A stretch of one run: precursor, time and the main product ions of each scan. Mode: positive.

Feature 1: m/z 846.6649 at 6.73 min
• 184.0738 — 100
• 221.0849 — 6
• 355.0716 — 12
• 475.0057 — 11
• 531.1057 — 9
• 705.5784 — 38
• 706.5829 — 19
• 782.5583 — 5
• 787.5449 — 5
• 788.5291 — 17
• 788.6140 — 99
• 789.6147 — 25
• 828.5474 — 7
• 846.6532 — 21

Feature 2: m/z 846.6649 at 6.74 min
• 60.0808 — 10
• 147.0645 — 4
• 184.0727 — 6
• 254.9859 — 3
• 564.0652 — 3
• 705.5894 — 4
• 788.6138 — 100
• 789.6156 — 8

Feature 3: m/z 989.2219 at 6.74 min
• 299.0729 — 7
• 357.0666 — 7
• 359.0596 — 8
• 371.0997 — 10
• 433.0793 — 20
• 447.1200 — 14
• 492.0583 — 17
• 523.1486 — 11
• 989.2079 — 100

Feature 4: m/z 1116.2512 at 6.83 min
• 281.0486 — 46
• 297.0813 — 16
• 355.0695 — 47
• 356.0748 — 9
• 371.1128 — 12
• 429.0873 — 9
• 445.1197 — 35
• 489.0516 — 5
• 563.0703 — 32
• 637.0853 — 23
• 639.0877 — 17
• 1009.1503 — 16
• 1081.3097 — 10
• 1116.2416 — 100

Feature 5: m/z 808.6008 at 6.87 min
• 69.0465 — 13
• 104.1074 — 14
• 184.0729 — 100
• 264.2659 — 11
• 266.1732 — 17
• 402.9886 — 11
• 509.3783 — 18
• 625.5632 — 12
• 626.5138 — 15
• 628.6013 — 11
• 667.5576 — 37
• 750.5140 — 11
• 808.6100 — 86

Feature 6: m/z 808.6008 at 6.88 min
• 69.0441 — 33
• 184.0734 — 54
• 185.0756 — 35
• 297.2759 — 8
• 531.1033 — 13
• 623.4995 — 12
• 629.6052 — 7
• 808.6098 — 100

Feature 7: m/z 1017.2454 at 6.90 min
• 84.0776 — 33
• 201.1644 — 13
• 448.1574 — 4
• 1017.2383 — 100

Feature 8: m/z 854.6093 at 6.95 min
• 133.1002 — 6
• 162.9533 — 6
• 184.0723 — 15
• 327.9652 — 8
• 337.2726 — 3
• 557.4213 — 4
• 561.4550 — 5
• 597.4880 — 6
• 795.5375 — 27
• 796.5268 — 5
• 854.6025 — 100

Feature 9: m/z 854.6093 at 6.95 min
• 67.0561 — 5
• 120.9627 — 3
• 430.3724 — 2
• 567.3887 — 5
• 795.5261 — 13
• 838.6576 — 2
• 854.6018 — 100

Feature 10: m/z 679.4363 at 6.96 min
• 87.0438 — 14
• 250.2557 — 11
• 343.0623 — 14
• 399.1219 — 9
• 455.1677 — 16
• 511.2434 — 100
• 512.2405 — 31
• 567.3058 — 95
• 679.4354 — 32

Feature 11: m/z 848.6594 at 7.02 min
• 327.0372 — 21
• 371.1003 — 14
• 372.1021 — 5
• 445.1190 — 12
• 491.1544 — 14
• 503.1002 — 9
• 686.6599 — 20
• 790.6083 — 10
• 848.6613 — 100

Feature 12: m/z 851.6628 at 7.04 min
• 86.0966 — 15
• 162.9526 — 15
• 184.0715 — 93
• 203.1809 — 25
• 233.1712 — 21
• 461.1239 — 17
• 523.4631 — 14
• 537.4721 — 30
• 695.5542 — 11
• 792.5670 — 30
• 816.6738 — 14
• 851.6718 — 100

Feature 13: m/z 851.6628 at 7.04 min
• 162.9567 — 37
• 184.0744 — 100
• 429.2957 — 56
• 573.4894 — 45
• 710.6145 — 39
• 792.5708 — 15

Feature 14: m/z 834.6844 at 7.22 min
• 120.0351 — 10
• 148.0675 — 8
• 184.0756 — 25
• 277.2143 — 14
• 282.0468 — 33
• 283.0533 — 5
• 355.0729 — 9
• 429.0847 — 10
• 503.1193 — 5
• 547.4664 — 15
• 570.4601 — 3
• 656.6702 — 12
• 693.6226 — 5
• 834.6794 — 100

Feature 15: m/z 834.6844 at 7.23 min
• 81.0675 — 8
• 85.0993 — 17
• 89.0603 — 20
• 175.0948 — 16
• 184.0747 — 20
• 222.0921 — 11
• 357.0702 — 23
• 549.4797 — 24
• 562.4602 — 10
• 817.7001 — 10
• 834.6802 — 100

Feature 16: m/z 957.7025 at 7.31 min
• 381.1980 — 12
• 603.4633 — 5
• 655.4937 — 7
• 957.6998 — 100

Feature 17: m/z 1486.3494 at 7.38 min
• 222.0801 — 16
• 281.0482 — 35
• 341.0128 — 25
• 355.0679 — 100
• 371.1055 — 70
• 429.0847 — 9
• 430.1030 — 6
• 445.1248 — 41
• 447.1227 — 6
• 489.0543 — 14
• 491.0479 — 24
• 637.0937 — 15
• 639.0827 — 23
• 835.6310 — 5
• 873.1892 — 21
• 891.2288 — 12
• 1023.2211 — 12
• 1133.0869 — 12

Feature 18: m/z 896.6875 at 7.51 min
• 895.7443 — 9
• 896.6777 — 23
• 896.7374 — 100

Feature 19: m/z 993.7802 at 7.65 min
• 95.0857 — 95
• 267.1725 — 52
• 648.4960 — 19
• 649.5223 — 100

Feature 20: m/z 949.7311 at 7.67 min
• 95.0835 — 19
• 121.0995 — 3
• 537.4163 — 6
• 566.0182 — 6
• 652.5339 — 13
• 654.5391 — 5
• 949.7280 — 100

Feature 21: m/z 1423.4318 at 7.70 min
• 88.0744 — 7
• 147.0658 — 12
• 207.0333 — 7
• 221.0843 — 55
• 281.0511 — 31
• 295.1039 — 34
• 341.0142 — 6
• 355.0694 — 97
• 369.1210 — 24
• 429.0866 — 100
• 489.0611 — 3
• 503.1060 — 50
• 577.1273 — 9
• 651.1381 — 4
• 1185.2990 — 6

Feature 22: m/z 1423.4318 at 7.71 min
• 147.0623 — 11
• 207.0289 — 19
• 209.0020 — 23
• 221.0865 — 100
• 281.0507 — 54
• 295.1003 — 37
• 341.0193 — 18
• 355.0720 — 100
• 369.1178 — 11
• 373.0927 — 8
• 415.0353 — 4
• 429.0886 — 59
• 503.1086 — 30
• 577.1410 — 4

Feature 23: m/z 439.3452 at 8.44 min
• 89.0627 — 15
• 133.0843 — 21
• 177.1118 — 12
• 283.1748 — 100
• 423.3286 — 23

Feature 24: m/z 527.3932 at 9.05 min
• 89.0598 — 32
• 177.1145 — 100
• 247.1534 — 21
• 327.1989 — 25
• 511.3791 — 11

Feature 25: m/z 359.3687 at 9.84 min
• 91.0546 — 72
• 268.2979 — 100

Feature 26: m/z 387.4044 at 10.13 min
• 91.0536 — 100
• 146.0441 — 15
• 296.3310 — 89
• 344.3117 — 11

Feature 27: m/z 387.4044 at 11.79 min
• 91.0543 — 100
• 296.3332 — 64
• 296.3972 — 7

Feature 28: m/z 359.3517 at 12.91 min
• 91.0542 — 100
• 129.0574 — 4
• 137.0457 — 5
• 268.3019 — 44
• 269.3009 — 5

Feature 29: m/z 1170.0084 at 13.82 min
• 268.9973 — 17
• 350.9975 — 5
• 367.9824 — 9
• 433.0008 — 13
• 515.0039 — 100
• 516.3275 — 21
• 597.0103 — 52
• 679.0101 — 31
• 761.0223 — 16
• 843.0151 — 64
• 925.0465 — 15
• 1007.0117 — 13
• 1089.0400 — 11

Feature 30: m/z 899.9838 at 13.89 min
• 284.9709 — 21
• 434.0105 — 29
• 515.0141 — 54
• 572.9644 — 34
• 598.0143 — 29
• 612.9829 — 23
• 654.9575 — 11
• 710.2166 — 11
• 715.9509 — 7
• 736.9815 — 100
• 858.9911 — 37

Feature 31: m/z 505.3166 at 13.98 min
• 228.9816 — 18
• 404.7028 — 7
• 460.2785 — 5
• 505.3119 — 100

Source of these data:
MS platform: 6560 Q-TOF LC/MS
Study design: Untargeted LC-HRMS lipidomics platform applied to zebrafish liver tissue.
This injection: run type: pooled QC
Study: Lipidomics of zebrafish liver tissues
Repository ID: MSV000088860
